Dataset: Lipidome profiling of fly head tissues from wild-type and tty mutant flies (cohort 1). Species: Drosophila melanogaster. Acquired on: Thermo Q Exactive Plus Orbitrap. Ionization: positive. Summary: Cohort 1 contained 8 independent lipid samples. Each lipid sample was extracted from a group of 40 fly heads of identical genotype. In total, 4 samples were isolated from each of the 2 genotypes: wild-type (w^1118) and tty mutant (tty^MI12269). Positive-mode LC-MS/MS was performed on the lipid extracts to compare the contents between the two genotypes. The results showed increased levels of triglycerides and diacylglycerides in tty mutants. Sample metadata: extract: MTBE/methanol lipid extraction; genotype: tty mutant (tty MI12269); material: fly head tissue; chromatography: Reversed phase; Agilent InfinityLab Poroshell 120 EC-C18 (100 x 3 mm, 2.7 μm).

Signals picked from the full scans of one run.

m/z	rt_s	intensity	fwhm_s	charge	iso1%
926.801	982	2.9e5	13	-	-
852.762	982	2.4e5	7	-	-
766.655	982	1.8e5	6	-	-
738.624	982	1.6e5	5	-	-
847.984	982	1.5e5	8	-	-
896.753	982	1.5e5	10	-	-
473.439	982	1.4e5	4	-	-
313.273	982	1.3e5	8	-	-
739.627	982	1.2e5	6	-	-
577.478	982	1.2e5	6	-	-
758.569	982	1.0e5	4	-	-
868.722	982	9.9e4	6	-	-
823.514	982	8.8e4	3	-	-
495.441	982	8.0e4	23	-	-
352.305	982	7.9e4	5	-	-
384.295	982	7.5e4	9	-	-
881.799	982	7.1e4	4	-	-
610.184	983	1.9e5	6	-	-
564.989	983	1.1e5	10	-	-
924.785	983	1.1e5	10	-	-
890.781	984	5.6e5	6	1	66
444.274	984	3.3e5	15	-	-
501.408	984	2.2e5	10	-	-
961.889	984	2.2e5	8	-	-
307.248	984	1.5e5	11	-	-
745.557	984	1.0e5	16	-	-
736.645	984	1.0e5	10	-	-
549.453	984	9.9e4	5	-	-
366.264	984	9.6e4	3	-	-
531.889	984	6.3e4	4	-	-
878.798	986	2.9e5	8	-	-
490.337	986	5.1e4	3	-	-
603.534	986	1.6e5	11	-	-
537.488	986	9.2e4	4	-	-
579.525	986	8.5e4	4	-	-
894.738	986	7.1e4	6	-	-
432.331	986	6.2e4	5	-	-
339.289	986	6.2e4	7	-	-
856.735	986	6.1e4	9	-	-
316.321	986	5.5e4	8	-	-
